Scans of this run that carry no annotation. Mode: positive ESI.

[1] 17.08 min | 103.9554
58.065 201
59.073 62
60.080 999
62.929 317

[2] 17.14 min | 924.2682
114.074 60
149.045 430
150.044 51
167.055 151
221.085 81
223.064 263
224.064 77
225.043 288
226.045 79
227.022 95
239.095 60
268.978 359
269.979 121
281.052 351
282.051 196
283.031 56
285.010 999
285.046 54
286.010 465
299.062 703
300.062 329
303.019 69
304.018 40
324.987 82
325.986 46
341.017 346
342.018 165
342.997 54
344.974 59
345.975 42
355.069 935
356.070 582
359.028 932
360.028 574
415.037 44
553.222 38

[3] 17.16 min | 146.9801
64.927 999
79.054 42
105.954 92
123.964 111

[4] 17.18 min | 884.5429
473.198 52
474.204 64
475.210 44
519.239 63
533.219 77
534.223 87
545.219 105
546.222 198
547.235 999
548.238 111
575.228 33
579.261 152
605.240 49
606.247 280
607.255 481

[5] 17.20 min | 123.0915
53.038 17
55.054 43
65.038 17
67.041 52
67.054 21
79.054 45
80.049 22
80.057 77
81.070 23
82.065 325
108.068 21
108.076 31
123.092 999

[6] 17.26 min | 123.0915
53.038 17
54.042 13
55.054 47
65.038 26
67.041 45
67.054 23
79.054 45
80.049 16
80.057 77
81.070 24
82.065 322
108.068 17
108.076 36
123.091 999

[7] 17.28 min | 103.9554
58.065 195
60.081 999
62.929 333

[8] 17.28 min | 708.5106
383.147 54
439.211 244
495.189 33
495.274 999
551.338 392
607.401 65

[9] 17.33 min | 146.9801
64.927 999
79.054 43
105.954 131
123.964 64

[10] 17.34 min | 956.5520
347.988 31
473.197 153
474.203 150
489.217 36
505.221 51
506.232 62
517.224 115
521.219 38
530.234 43
533.217 472
534.224 95
545.217 999
546.225 70
547.232 395
561.212 91
563.233 34
574.222 32
577.224 40
589.205 65
593.238 93
594.245 40
605.238 603
606.245 439
621.230 110
884.538 44

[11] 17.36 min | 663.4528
383.140 121
439.202 512
495.264 999
551.327 131

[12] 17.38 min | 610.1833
91.057 154
149.045 221
167.055 90
221.085 300
225.043 41
239.095 239
268.979 199
281.051 134
281.295 252
282.243 33
282.279 999
285.010 560
299.062 331
299.306 244
309.326 263
310.310 990
327.337 243
344.976 86
355.069 539
400.984 85
418.995 80

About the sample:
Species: Piper
MS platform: Orbitrap ID-X
Preparation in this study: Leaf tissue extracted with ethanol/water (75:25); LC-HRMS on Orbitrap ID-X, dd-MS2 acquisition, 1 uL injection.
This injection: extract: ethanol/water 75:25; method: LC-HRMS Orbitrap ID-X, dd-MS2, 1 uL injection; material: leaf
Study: Piper Plants LC-HRMS Screening
Repository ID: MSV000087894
